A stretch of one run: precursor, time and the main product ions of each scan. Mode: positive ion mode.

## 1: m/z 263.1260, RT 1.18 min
peak_list = [(70.0329, 97), (72.0487, 88), (86.0664, 102), (103.0259, 119), (104.0254, 38), (116.0443, 47), (120.0546, 999), (121.0585, 44), (132.0560, 48), (144.0570, 61), (146.0368, 88), (159.0690, 73), (170.0385, 58), (188.0502, 88)]

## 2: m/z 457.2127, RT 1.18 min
peak_list = [(86.0668, 283), (116.0444, 772), (136.0516, 242), (164.0855, 255), (196.1135, 82), (212.1099, 161), (214.0691, 137), (229.1381, 999), (230.1235, 387), (280.1049, 190), (373.1676, 774), (374.1718, 181), (403.1772, 165), (421.1911, 223)]

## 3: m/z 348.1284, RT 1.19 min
peak_list = [(86.0668, 74), (91.0247, 230), (119.0232, 162), (125.9992, 457), (127.0063, 162), (183.0716, 150), (184.0762, 53), (185.0780, 999), (186.0804, 103), (217.0622, 121), (245.0581, 585), (246.0612, 64), (261.0531, 56), (304.1346, 149)]

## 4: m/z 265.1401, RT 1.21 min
peak_list = [(70.0330, 107), (72.0489, 117), (86.0667, 50), (103.0264, 122), (104.0253, 34), (116.0437, 55), (120.0546, 999), (121.0579, 82), (136.0371, 77), (166.0651, 67)]

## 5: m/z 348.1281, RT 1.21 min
peak_list = [(86.0667, 87), (91.0247, 270), (119.0229, 202), (120.0548, 87), (125.9989, 430), (127.0070, 243), (183.0715, 158), (185.0783, 999), (186.0826, 114), (188.0515, 63), (217.0618, 191), (245.0594, 734), (246.0613, 80), (304.1347, 215)]

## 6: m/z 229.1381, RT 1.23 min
peak_list = [(70.0329, 281), (72.0488, 182), (86.0665, 435), (116.0441, 999), (117.0475, 48)]

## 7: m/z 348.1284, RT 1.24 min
peak_list = [(86.0667, 79), (91.0253, 222), (119.0222, 211), (125.9990, 527), (127.0066, 252), (183.0729, 193), (184.0748, 91), (185.0782, 999), (186.0806, 127), (187.0752, 92), (217.0610, 148), (245.0583, 832), (246.0618, 118), (304.1370, 215)]

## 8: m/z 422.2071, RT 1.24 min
peak_list = [(84.0137, 103), (86.0663, 193), (126.0296, 323), (138.0311, 102), (164.0851, 465), (194.0986, 196), (196.1138, 220), (212.1105, 336), (228.0524, 179), (230.1224, 999), (276.0753, 147), (341.1428, 682), (371.1539, 250), (389.1652, 349)]

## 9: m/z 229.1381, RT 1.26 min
peak_list = [(70.0330, 321), (72.0487, 126), (86.0664, 408), (116.0441, 999), (117.0479, 34)]

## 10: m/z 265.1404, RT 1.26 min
peak_list = [(70.0332, 82), (72.0490, 152), (86.0665, 65), (103.0261, 104), (116.0442, 31), (120.0547, 999), (121.0578, 77), (136.0372, 68), (166.0643, 66)]

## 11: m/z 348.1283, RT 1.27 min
peak_list = [(86.0664, 58), (91.0252, 197), (119.0228, 241), (125.9993, 389), (127.0067, 210), (183.0717, 180), (184.0763, 60), (185.0782, 999), (186.0805, 88), (217.0613, 159), (245.0588, 703), (246.0617, 86), (261.0545, 50), (304.1355, 165)]

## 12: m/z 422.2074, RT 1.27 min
peak_list = [(86.0667, 215), (126.0294, 390), (164.0853, 489), (194.0982, 204), (196.1146, 158), (212.1103, 367), (228.0517, 182), (230.1225, 999), (263.1271, 144), (276.0763, 157), (341.1428, 790), (342.1448, 114), (371.1548, 276), (389.1649, 343)]

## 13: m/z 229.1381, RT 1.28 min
peak_list = [(70.0328, 317), (72.0490, 58), (86.0666, 431), (116.0441, 999), (117.0478, 40)]

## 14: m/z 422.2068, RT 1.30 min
peak_list = [(84.0138, 103), (86.0667, 220), (126.0297, 331), (150.0356, 102), (164.0854, 533), (194.0984, 208), (196.1138, 215), (212.1108, 366), (228.0525, 127), (230.1228, 999), (276.0771, 146), (341.1423, 778), (371.1550, 271), (389.1663, 349)]

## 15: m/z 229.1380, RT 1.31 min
peak_list = [(70.0330, 329), (72.0492, 65), (86.0665, 379), (116.0443, 999), (117.0477, 42), (127.0071, 61)]

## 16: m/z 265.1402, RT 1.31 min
peak_list = [(70.0331, 56), (72.0488, 131), (86.0664, 56), (103.0265, 107), (116.0446, 36), (120.0548, 999), (121.0581, 69), (136.0377, 55), (153.0807, 39), (166.0645, 64)]

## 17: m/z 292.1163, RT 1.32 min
peak_list = [(86.0663, 59), (91.0250, 187), (118.0390, 54), (119.0229, 222), (120.0545, 91), (132.0565, 83), (136.0513, 999), (137.0546, 45), (144.0573, 61), (146.0367, 213), (159.0689, 83), (170.0386, 48), (188.0508, 456), (189.0541, 40)]

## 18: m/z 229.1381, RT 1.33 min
peak_list = [(70.0330, 332), (72.0490, 86), (86.0665, 446), (110.0435, 33), (116.0441, 999), (117.0481, 34), (127.0072, 64)]

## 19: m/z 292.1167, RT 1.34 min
peak_list = [(86.0660, 45), (91.0252, 200), (118.0382, 45), (119.0228, 198), (120.0545, 84), (130.0395, 45), (132.0559, 54), (136.0511, 999), (144.0574, 58), (146.0368, 229), (159.0690, 76), (170.0387, 45), (188.0511, 472), (189.0549, 53)]

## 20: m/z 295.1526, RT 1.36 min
peak_list = [(86.0660, 35), (91.0251, 157), (119.0233, 207), (120.0546, 40), (136.0513, 999), (137.0544, 68)]

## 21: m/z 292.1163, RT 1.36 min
peak_list = [(91.0248, 192), (118.0387, 60), (119.0230, 246), (120.0548, 56), (130.0407, 38), (132.0561, 62), (136.0514, 999), (137.0553, 36), (144.0573, 80), (146.0367, 251), (159.0697, 86), (170.0385, 45), (188.0509, 476), (189.0549, 47)]

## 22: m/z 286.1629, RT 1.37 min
peak_list = [(70.0329, 999), (86.0659, 354), (103.0266, 802), (107.0233, 259), (116.0439, 479), (121.9990, 228), (127.0615, 937), (131.0245, 278), (140.0103, 365), (142.0975, 287), (144.0560, 283), (152.0334, 251), (155.0576, 283), (229.1387, 481)]

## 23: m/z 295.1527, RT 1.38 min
peak_list = [(91.0249, 157), (119.0229, 207), (120.0547, 34), (136.0512, 999), (137.0543, 74)]

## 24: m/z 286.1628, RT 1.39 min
peak_list = [(70.0328, 813), (86.0668, 259), (103.0261, 726), (107.0217, 347), (110.0441, 312), (116.0445, 219), (121.9978, 214), (127.0612, 999), (131.0233, 198), (140.0098, 245), (144.0574, 269), (152.0340, 215), (155.0577, 206), (229.1362, 360)]

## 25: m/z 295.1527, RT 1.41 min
peak_list = [(91.0252, 146), (119.0230, 186), (136.0512, 999), (137.0548, 74), (189.0545, 31)]

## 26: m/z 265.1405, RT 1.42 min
peak_list = [(72.0487, 123), (103.0265, 105), (116.0441, 40), (120.0547, 999), (121.0579, 63), (153.0802, 45), (166.0647, 55)]

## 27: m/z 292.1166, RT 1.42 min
peak_list = [(86.0667, 44), (91.0250, 206), (118.0388, 62), (119.0230, 225), (120.0549, 49), (130.0392, 52), (132.0568, 75), (136.0513, 999), (144.0569, 95), (146.0368, 314), (159.0695, 109), (170.0393, 61), (188.0510, 680), (189.0540, 60)]

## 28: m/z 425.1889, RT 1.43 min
peak_list = [(120.0544, 290), (150.0691, 498), (164.0856, 383), (198.0934, 238), (212.1101, 151), (216.1057, 594), (230.1226, 597), (264.1089, 264), (341.1422, 704), (343.1546, 999), (371.1527, 200), (373.1658, 225), (389.1656, 320), (391.1790, 323)]

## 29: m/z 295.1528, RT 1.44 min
peak_list = [(91.0249, 151), (119.0230, 200), (120.0543, 30), (136.0512, 999), (137.0548, 70), (189.0538, 33)]

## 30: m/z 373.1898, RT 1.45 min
peak_list = [(84.0507, 167), (86.0664, 336), (116.0444, 238), (129.0775, 219), (130.0242, 190), (164.0854, 184), (178.0506, 211), (200.1105, 322), (212.1111, 218), (216.1060, 218), (230.1216, 999), (307.1533, 278), (309.1692, 155), (355.1776, 170)]

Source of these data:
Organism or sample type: Coprinellus micaceus
Instrument: impact HD
Study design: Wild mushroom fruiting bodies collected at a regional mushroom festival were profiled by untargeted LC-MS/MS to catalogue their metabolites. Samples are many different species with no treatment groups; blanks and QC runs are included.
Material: mushroom fruiting body tissue
Extract: methanol
Setting: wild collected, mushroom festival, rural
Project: Mount Pisgah Mushrooms 2019 Samples
Keywords: Mushrooms, Mount Pisgah
